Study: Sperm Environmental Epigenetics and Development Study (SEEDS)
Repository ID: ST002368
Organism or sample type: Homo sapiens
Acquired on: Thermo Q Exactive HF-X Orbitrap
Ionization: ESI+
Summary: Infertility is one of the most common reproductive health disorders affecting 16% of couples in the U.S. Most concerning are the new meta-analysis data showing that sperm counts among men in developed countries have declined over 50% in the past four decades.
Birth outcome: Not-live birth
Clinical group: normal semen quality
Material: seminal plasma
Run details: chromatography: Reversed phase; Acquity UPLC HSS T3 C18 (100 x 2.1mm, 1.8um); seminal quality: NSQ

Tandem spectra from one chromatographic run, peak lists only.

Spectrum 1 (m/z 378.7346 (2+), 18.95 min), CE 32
major (>20%): [57.0701, 258.1145, 258.6129, 259.1125, 340.9029, 349.9082, 350.1626, 350.4098, 359.4109, 473.1755, 492.2147]
minor (<20%): [71.0855, 95.0852, 208.9269, 213.9576, 226.9413, 321.8771, 328.8993, 332.1732, 337.1830, 356.9192, 417.1580]

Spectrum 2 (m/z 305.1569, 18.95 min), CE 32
major (>20%): [201.8654, 202.8734, 218.8682, 219.8749, 220.8839, 290.9628, 305.1580]
minor (<20%): [51.9403, 67.9350, 84.9377, 102.9484, 200.8559, 203.8799, 216.8900, 217.8573, 221.8841, 230.8674, 232.8821, 234.8995, 242.9049, 272.9496, 276.8526]

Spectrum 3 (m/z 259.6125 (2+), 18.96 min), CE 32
major (>20%): [201.8656, 215.0403, 218.8683, 219.8760, 245.0506]
minor (<20%): [67.9352, 102.9486, 125.0266, 144.9583, 167.0188, 170.1176, 185.0293, 197.0289, 199.9549, 201.0257, 203.8826, 212.9731, 216.0406, 220.8805, 227.0506, 231.0389, 246.0511]

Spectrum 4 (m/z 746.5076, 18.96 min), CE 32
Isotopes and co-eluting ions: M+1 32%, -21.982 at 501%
major (>20%): [124.9377, 167.9798, 184.0736, 185.9902, 746.5080]
minor (<20%): [82.9395, 86.0964, 124.9999, 142.9482, 182.9789, 185.0765, 186.0785, 226.0208, 399.2264, 421.2118, 703.4673]

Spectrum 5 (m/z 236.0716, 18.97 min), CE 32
major (>20%): [107.9616, 108.9593, 125.9719, 174.0062, 175.9983, 176.0231]
minor (<20%): [51.9403, 83.9302, 89.9511, 90.9768, 105.0335, 106.9441, 106.9642, 119.9508, 127.9681, 130.9437, 189.9581, 193.9998, 207.9684, 208.0486, 221.9559, 222.0258]

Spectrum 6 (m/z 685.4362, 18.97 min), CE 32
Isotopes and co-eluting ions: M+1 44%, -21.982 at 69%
major (>20%): [685.4331]
minor (<20%): [86.0973, 184.0731, 266.2853, 267.2905, 317.2069, 581.7136, 670.4067]

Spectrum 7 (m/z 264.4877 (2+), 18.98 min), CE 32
major (>20%): [220.4436, 227.4516, 227.9516, 234.4591, 236.4571]
minor (<20%): [74.9378, 96.9377, 128.9641, 135.9717, 146.9743, 208.8839, 209.8774, 210.8792, 218.4450, 220.9456, 226.9562, 229.4496, 234.9596, 236.9563, 243.4640, 243.9641, 289.9194]

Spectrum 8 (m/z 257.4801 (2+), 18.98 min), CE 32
major (>20%): [125.0266, 180.9612, 194.9782, 196.9559, 202.8854, 210.9716, 217.8835, 218.8811, 224.9896, 227.4554]
minor (<20%): [67.9351, 80.9478, 147.1169, 149.1331, 161.1342, 166.9467, 175.1493, 197.9576, 199.8705, 214.9688, 219.8808, 243.0017]

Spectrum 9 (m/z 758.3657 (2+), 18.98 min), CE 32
major (>20%): [184.0735]
minor (<20%): [125.0002, 217.0363, 241.9728, 253.9715, 291.8037, 340.1812, 435.9169, 439.9180, 494.2149, 495.2191, 561.5219, 596.8997, 598.8898, 599.8929, 612.8953, 613.8949, 635.4540, 636.4443, 916.8297, 917.8441]

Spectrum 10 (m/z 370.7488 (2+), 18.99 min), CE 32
major (>20%): [81.0698, 95.0856, 109.1012, 135.1170, 147.1167, 148.1203, 161.1328, 162.1361, 202.8736, 218.8673, 220.8845, 292.9203, 304.9408, 310.9323, 311.2940, 322.9519, 324.9489]
minor (<20%): [107.0855, 123.1166, 136.1198, 286.9316, 342.8824]

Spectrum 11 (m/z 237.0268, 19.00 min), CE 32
major (>20%): [71.0491, 106.9437, 108.9594, 223.0639]
minor (<20%): [73.0470, 76.9332, 93.9357, 94.9435, 120.9603, 122.9754, 126.9696, 132.9783, 148.9724, 150.9895, 160.9764, 161.0053, 177.0053, 191.0195, 205.0024, 207.0671, 209.0339, 222.9530]

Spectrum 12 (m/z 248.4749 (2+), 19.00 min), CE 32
major (>20%): [146.9747, 147.9903, 159.0650, 188.0219, 189.0054, 220.4445, 227.4520, 227.9517, 234.0296, 236.4567]
minor (<20%): [96.9376, 115.0748, 144.9590, 186.0077, 216.0187, 217.0132, 220.0395, 229.4502, 233.1560, 234.4621, 235.0179, 289.9177]

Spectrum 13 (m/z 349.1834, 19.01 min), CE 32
major (>20%): [349.1826]
minor (<20%): [80.9478, 82.9445, 139.0146, 145.9702, 182.8676, 199.8705, 200.8790, 201.8822, 216.8731, 218.8898, 228.8709, 272.9828, 302.9468, 320.9579, 339.9596, 346.4052]

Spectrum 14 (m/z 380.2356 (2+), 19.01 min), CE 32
major (>20%): [100.1120, 260.1119]
minor (<20%): [57.0702, 57.9354, 62.9248, 71.0860, 80.9477, 182.0527, 221.1545, 234.8371, 509.9265]

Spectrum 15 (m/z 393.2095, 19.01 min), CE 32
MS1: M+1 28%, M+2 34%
major (>20%): [353.1790, 393.2062]
minor (<20%): [57.0700, 80.9480, 149.0585, 191.1398, 192.1398, 266.9830, 295.3157, 302.8168, 340.3973, 349.4076, 353.6772, 354.1756]

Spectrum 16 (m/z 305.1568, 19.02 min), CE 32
major (>20%): [202.8734, 218.8682, 219.8745, 220.8839, 290.9626, 305.1581]
minor (<20%): [51.9404, 67.9350, 84.9379, 102.9479, 201.8658, 203.8798, 216.8899, 217.8570, 221.8852, 230.8669, 232.8801, 234.8993, 242.9056, 272.9526, 276.8533, 277.8524]

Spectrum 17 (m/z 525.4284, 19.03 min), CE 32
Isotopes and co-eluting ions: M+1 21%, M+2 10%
major (>20%): [525.4320]
minor (<20%): [57.0702, 80.9488, 88.0394, 155.0118, 341.3097]

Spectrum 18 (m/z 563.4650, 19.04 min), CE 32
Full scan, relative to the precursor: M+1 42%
major (>20%): [563.4676]
minor (<20%): [55.0545, 57.0701, 67.0548, 69.0702, 71.0855, 81.0697, 83.0859, 95.0852, 97.1012, 111.1168]

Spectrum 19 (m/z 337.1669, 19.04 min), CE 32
major (>20%): [201.8641, 202.8737, 218.8671, 219.8725, 220.8840, 242.9049, 290.9642, 308.9777, 337.1630]
minor (<20%): [51.9405, 67.9351, 189.0050, 203.8782, 208.8840, 216.8902, 230.8644, 234.9004, 272.9498, 291.9632, 309.9715, 320.9584, 326.9773]

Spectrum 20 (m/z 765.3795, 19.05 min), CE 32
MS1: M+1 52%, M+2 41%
major (>20%): [420.0999, 552.1941, 592.2245, 608.2559, 648.2886, 664.3190, 765.3779]
minor (<20%): [102.0917, 262.2535, 288.0071, 319.9952, 364.0391, 460.1316, 496.1344, 536.1601, 591.2181, 607.2433, 632.2512, 663.3130, 696.3162, 703.3442, 719.3725]

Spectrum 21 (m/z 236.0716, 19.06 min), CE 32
major (>20%): [106.9630, 107.9616, 108.9592, 125.9723, 174.0060, 175.9992, 176.0237]
minor (<20%): [51.9406, 80.9480, 83.9302, 89.9514, 104.9482, 105.0340, 106.9441, 119.9510, 127.9685, 130.9440, 189.9556, 207.9674, 208.0473, 221.9557, 222.0287]

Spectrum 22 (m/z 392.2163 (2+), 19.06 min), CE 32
major (>20%): [352.6785, 353.1786]
minor (<20%): [57.0702, 147.1171, 148.1195, 262.0496, 278.0806, 279.0799, 324.6483, 353.6781, 359.6913, 360.1884, 360.6911, 377.7399, 378.2419, 403.2037, 459.2656]

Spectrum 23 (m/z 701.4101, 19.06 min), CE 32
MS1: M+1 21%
major (>20%): [669.4634, 701.4058]
minor (<20%): [77.9293, 184.0730, 302.8081, 326.2933, 369.1817, 608.3268, 687.4770]

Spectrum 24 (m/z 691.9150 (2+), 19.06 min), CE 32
major (>20%): [647.4232, 691.9145, 720.3813]
minor (<20%): [147.1170, 420.0995, 423.1714, 479.2339, 535.2990, 552.1912, 591.3693, 592.2127, 608.2536, 648.4653, 662.4554, 664.3124, 665.3125, 704.3510, 705.3526, 721.3843, 722.3803, 752.3739, 1326.7612]

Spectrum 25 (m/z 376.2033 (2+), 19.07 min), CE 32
major (>20%): [352.6786, 353.1799]
minor (<20%): [57.0703, 90.9771, 96.4979, 147.1190, 158.9653, 262.0540, 266.9861, 278.0805, 296.9529, 302.7621, 324.6425, 339.4084, 344.6645, 347.4210, 348.4135, 348.9103, 355.4153, 403.2022, 459.2599, 561.8582]

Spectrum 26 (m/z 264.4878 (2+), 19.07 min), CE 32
major (>20%): [220.4444, 227.4516, 227.9519, 234.4593, 236.4572]
minor (<20%): [74.9379, 96.9378, 106.9593, 128.9641, 146.9744, 209.8775, 210.8814, 218.4469, 220.9461, 229.4483, 234.9614, 236.9570, 241.8591, 243.4644, 243.9642, 271.9080, 289.9171]

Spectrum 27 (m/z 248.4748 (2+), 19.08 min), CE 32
major (>20%): [146.9741, 147.9897, 159.0663, 188.0221, 220.4429, 227.4517, 227.9534, 234.0263, 236.4570]
minor (<20%): [96.9374, 99.0439, 115.0759, 128.9641, 186.0070, 189.0066, 217.0062, 229.4487, 233.1519, 234.4608, 235.0152, 236.9583, 289.9172]

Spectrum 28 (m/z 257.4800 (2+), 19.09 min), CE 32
major (>20%): [125.0274, 180.9613, 194.9761, 196.9557, 202.8873, 210.9712, 217.8825, 218.8804, 219.8818, 224.9893, 227.4549]
minor (<20%): [80.9478, 87.0805, 135.1186, 166.9466, 182.9419, 197.9605, 203.8855, 214.9654, 216.8881, 228.9870, 243.0010]

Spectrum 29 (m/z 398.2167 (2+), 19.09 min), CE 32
major (>20%): [57.0700, 147.1164, 184.0745, 256.0034, 352.6736, 353.1768, 353.6763, 354.1789]
minor (<20%): [80.9475, 100.1103, 140.6378, 165.9755, 238.0645, 264.2680, 354.6736, 359.6857, 369.7156, 390.7325, 409.6808, 459.2818, 476.1597]

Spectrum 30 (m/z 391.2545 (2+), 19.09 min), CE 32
major (>20%): [57.0702, 147.1168, 149.0235, 282.9363, 300.9489, 352.6830, 359.1874, 359.6914, 376.9248, 377.2363, 377.7434]
minor (<20%): [84.9376, 144.9948, 167.0338, 293.3062, 368.2329, 370.2282, 376.6959, 384.2440, 473.1673, 491.1615, 547.2242]

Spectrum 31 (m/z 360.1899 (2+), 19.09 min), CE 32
major (>20%): [352.6779, 353.1797]
minor (<20%): [57.0701, 90.9762, 147.1168, 186.9814, 191.1436, 262.0487, 266.9818, 278.0804, 298.3101, 301.7940, 302.8311, 311.9315, 324.6470, 332.9041, 334.8518, 344.6621, 346.9294, 403.2029, 459.2664, 460.2606]

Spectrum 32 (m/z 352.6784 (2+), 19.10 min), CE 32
major (>20%): [203.8735, 305.9429, 323.9537, 352.6784, 459.2668]
minor (<20%): [57.0701, 191.1432, 202.8714, 204.8736, 219.8650, 220.8790, 221.8832, 246.0914, 262.0482, 271.1097, 278.0814, 306.9438, 324.6481, 324.9547, 325.1489, 344.6636, 403.2057]

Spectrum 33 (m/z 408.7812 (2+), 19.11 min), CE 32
major (>20%): [184.0735, 352.6807, 353.1768, 353.6792, 399.2811, 399.7777]
minor (<20%): [86.0967, 125.0013, 184.1082, 185.0756, 202.8737, 259.0023, 279.0831, 293.1530, 294.1583, 324.6474, 360.1985, 360.6846, 392.3076, 400.2821, 408.7832, 703.1334]

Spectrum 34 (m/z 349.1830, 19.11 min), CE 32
major (>20%): [349.1826]
minor (<20%): [64.9775, 139.0151, 165.7935, 200.8788, 214.8966, 215.0224, 216.8728, 218.8922, 272.9811, 302.9458, 320.9601, 338.9740]

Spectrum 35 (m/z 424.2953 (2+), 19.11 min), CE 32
major (>20%): [184.0735, 399.2773, 399.7777]
minor (<20%): [86.0965, 93.0699, 95.0857, 104.1076, 125.0003, 185.0779, 259.0013, 264.2696, 279.1382, 286.1446, 293.1509, 293.6542, 294.1595, 300.1614, 398.7762, 408.2854, 408.7795, 415.7926, 552.3107]

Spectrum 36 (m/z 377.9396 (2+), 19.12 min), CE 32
major (>20%): [340.4020, 340.9037, 349.4084, 349.9097, 350.4096, 356.4185, 358.4141, 358.9142]
minor (<20%): [281.3708, 312.3786, 321.3779, 328.4002, 328.9012, 331.4001, 331.8956, 332.1753, 337.4067, 341.3998, 347.4076, 353.6812, 356.9180, 357.4154]

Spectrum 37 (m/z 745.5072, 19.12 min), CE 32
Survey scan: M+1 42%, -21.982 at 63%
major (>20%): [83.0604, 184.0735]
minor (<20%): [111.0049, 125.0000]

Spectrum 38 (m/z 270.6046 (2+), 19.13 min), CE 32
major (>20%): [108.9413, 108.9593, 109.9603, 110.9572, 198.8814, 199.8885, 200.8978, 201.8954, 214.9145, 216.8898, 217.8887, 218.8904, 223.9519, 224.9492, 228.9369, 238.9672, 241.9616, 242.9617]
minor (<20%): [182.8867, 213.9091, 232.9071, 256.9749]

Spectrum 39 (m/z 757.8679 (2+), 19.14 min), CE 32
major (>20%): [184.0735, 439.9138, 594.8992, 596.9022, 598.8909, 599.8890, 612.9094, 757.8698, 916.8391]
minor (<20%): [291.8047, 302.7975, 303.8059, 372.7156, 374.7303, 405.8737, 435.9221, 453.9273, 584.9018, 613.9027, 755.8690, 771.8619, 917.8434]

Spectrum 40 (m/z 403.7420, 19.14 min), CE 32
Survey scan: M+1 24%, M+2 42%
major (>20%): [75.0345, 105.0691, 185.0803, 218.8686, 342.8934, 358.1707, 359.1648]
minor (<20%): [54.0126, 72.9661, 75.0443, 102.0779, 109.9307]

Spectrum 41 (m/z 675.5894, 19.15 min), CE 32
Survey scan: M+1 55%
major (>20%): [675.5904]
minor (<20%): [71.0851, 75.0602, 75.0704, 80.9482, 108.9247, 168.8859, 184.0751, 369.3395]

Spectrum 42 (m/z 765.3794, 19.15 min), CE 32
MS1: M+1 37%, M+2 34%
major (>20%): [184.0735, 185.0768, 664.3184]
minor (<20%): [86.0964, 87.1001, 125.0002, 186.0787, 420.0990, 552.1871, 592.2270, 608.2546, 648.2822]

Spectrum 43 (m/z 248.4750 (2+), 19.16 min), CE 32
major (>20%): [96.9375, 146.9738, 147.9903, 159.0652, 188.0220, 189.0047, 220.4439, 227.4516, 227.9522, 234.0261, 236.4566, 289.9180]
minor (<20%): [115.0747, 186.0063, 216.0181, 217.0134, 220.0415, 220.9480, 229.4489, 233.1550, 236.9563, 302.7845]

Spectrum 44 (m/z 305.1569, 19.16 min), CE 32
major (>20%): [201.8661, 202.8734, 218.8682, 219.8750, 220.8840, 290.9623, 305.1581]
minor (<20%): [51.9404, 67.9351, 84.9378, 102.9484, 184.8622, 203.8798, 216.8899, 217.8572, 221.8855, 230.8670, 232.8829, 234.8995, 242.9051, 272.9497, 276.8509]

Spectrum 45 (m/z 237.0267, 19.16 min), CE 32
major (>20%): [106.9436, 108.9594, 223.0633]
minor (<20%): [71.0494, 73.0467, 76.9328, 93.9359, 94.9439, 120.9591, 122.9750, 126.9701, 148.9716, 150.9907, 160.9733, 161.0094, 177.0055, 189.0045, 191.0194, 205.0032, 207.0669, 209.0294, 222.9534]

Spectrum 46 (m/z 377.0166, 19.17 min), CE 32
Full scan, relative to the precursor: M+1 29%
major (>20%): [296.9539, 328.4028, 337.4073, 340.4054, 348.4111, 349.4084, 358.4122]
minor (<20%): [90.9775, 201.8648, 202.8738, 203.8797, 218.8675, 278.9428, 314.9642, 316.9603, 321.3786, 339.4093, 346.9151, 348.8280, 348.9146, 349.9095, 356.4112]

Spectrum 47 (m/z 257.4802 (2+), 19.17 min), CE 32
major (>20%): [125.0270, 180.9618, 194.9772, 196.9564, 202.8860, 210.9726, 217.8841, 218.8831, 224.9873]
minor (<20%): [80.9482, 161.1325, 166.9452, 182.9419, 197.9572, 199.8763, 200.8985, 211.9752, 214.9667, 219.8829, 227.4544, 228.9831, 242.9985]

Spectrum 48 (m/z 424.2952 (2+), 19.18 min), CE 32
major (>20%): [184.0739, 398.7766, 399.2793, 399.7773]
minor (<20%): [80.9482, 86.0967, 90.9771, 124.9996, 184.0365, 203.8802, 220.8829, 258.0034, 259.0039, 279.1367, 280.1453, 293.1541, 294.1593, 398.2637, 408.2837, 408.7795, 411.8612, 415.7896]

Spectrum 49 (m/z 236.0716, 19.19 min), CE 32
major (>20%): [107.9616, 108.9591, 125.9722, 174.0060, 175.9982, 176.0227]
minor (<20%): [51.9403, 83.9296, 90.9764, 105.0328, 106.9435, 106.9635, 118.9435, 121.9773, 127.9689, 130.9433, 189.9573, 193.9955, 207.9667, 208.0467, 221.9525, 222.0277]

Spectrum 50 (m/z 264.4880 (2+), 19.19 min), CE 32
major (>20%): [146.9749, 220.4438, 227.4516, 227.9518, 234.4592, 236.4569]
minor (<20%): [74.9375, 96.9378, 114.9489, 128.9646, 135.9714, 209.8762, 210.8786, 218.4462, 220.9455, 229.4500, 234.9595, 236.9576, 241.8606, 243.4646, 243.9653, 289.9171]

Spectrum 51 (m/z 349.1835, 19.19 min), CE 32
major (>20%): [349.1833]
minor (<20%): [80.9474, 82.9443, 139.0160, 199.8702, 200.8790, 212.1578, 214.8959, 216.8739, 217.8855, 218.8914, 268.9950, 272.9818, 284.9408, 302.9456, 320.9594]

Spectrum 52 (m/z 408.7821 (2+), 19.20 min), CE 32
major (>20%): [59.0726, 86.0962, 184.0745, 218.8700, 303.3674, 352.6797, 392.7817, 399.7797, 450.3330, 461.5517]

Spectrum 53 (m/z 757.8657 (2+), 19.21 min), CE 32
major (>20%): [184.0734, 439.9123, 596.9006, 598.8922, 612.8970, 757.8583]
minor (<20%): [184.0356, 291.8033, 405.8774, 435.9215, 453.9250, 584.9022, 594.8937, 599.8888, 613.9011, 617.5498, 743.8724, 755.8695, 771.8454, 916.8417, 917.8240, 918.8384]

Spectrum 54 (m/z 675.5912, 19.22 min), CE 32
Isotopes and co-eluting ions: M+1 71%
major (>20%): [675.5928]
minor (<20%): [75.0599, 75.0697, 80.9484, 184.0732, 336.7443, 670.4905]

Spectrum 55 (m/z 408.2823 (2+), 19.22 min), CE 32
major (>20%): [59.6645, 64.9777, 80.9479, 85.7349, 88.7170, 121.2936, 353.1729, 392.3154]

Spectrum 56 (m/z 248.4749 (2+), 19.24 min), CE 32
major (>20%): [96.9380, 146.9748, 147.9913, 159.0656, 188.0225, 189.0091, 220.4446, 227.4522, 227.9518, 229.4498, 234.0309, 236.4552, 289.9222]
minor (<20%): [186.0066, 193.9982, 203.0256, 217.0100, 218.4457, 220.9457, 233.1546, 236.9594, 271.9097]

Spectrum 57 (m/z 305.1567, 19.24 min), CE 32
major (>20%): [201.8657, 202.8735, 218.8682, 219.8748, 220.8840, 290.9626, 305.1582]
minor (<20%): [51.9403, 67.9350, 84.9376, 102.9485, 184.8632, 203.8793, 216.8898, 217.8564, 221.8852, 230.8676, 232.8837, 234.9000, 242.9052, 272.9493, 276.8507]

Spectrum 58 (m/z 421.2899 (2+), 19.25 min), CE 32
major (>20%): [184.0735, 236.2366, 411.7868, 412.7867]
minor (<20%): [69.0697, 80.9479, 86.0964, 89.6317, 149.7246, 158.9640, 184.1089, 236.2816, 256.0030, 259.0052, 264.2714, 277.0090, 307.2383, 310.2744, 341.2655, 412.2842, 640.4935, 665.1569]

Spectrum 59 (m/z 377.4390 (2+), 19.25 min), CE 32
major (>20%): [340.4021, 349.4081, 349.9070, 358.4144]
minor (<20%): [90.9769, 202.8732, 278.9446, 281.3679, 296.9544, 302.7853, 316.9599, 321.3755, 328.3992, 328.9024, 331.8979, 340.9043, 346.9163, 347.4132, 347.9122, 348.9102, 356.4153, 356.9174]

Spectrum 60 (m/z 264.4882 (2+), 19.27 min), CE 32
major (>20%): [227.4516, 227.9520, 234.4595, 236.4569]
minor (<20%): [74.9375, 96.9376, 128.9639, 135.9712, 146.9746, 208.8840, 209.8754, 210.8790, 218.4470, 220.4439, 220.9439, 229.4498, 234.9603, 236.9563, 241.8616, 243.4645, 271.9094, 289.9181]
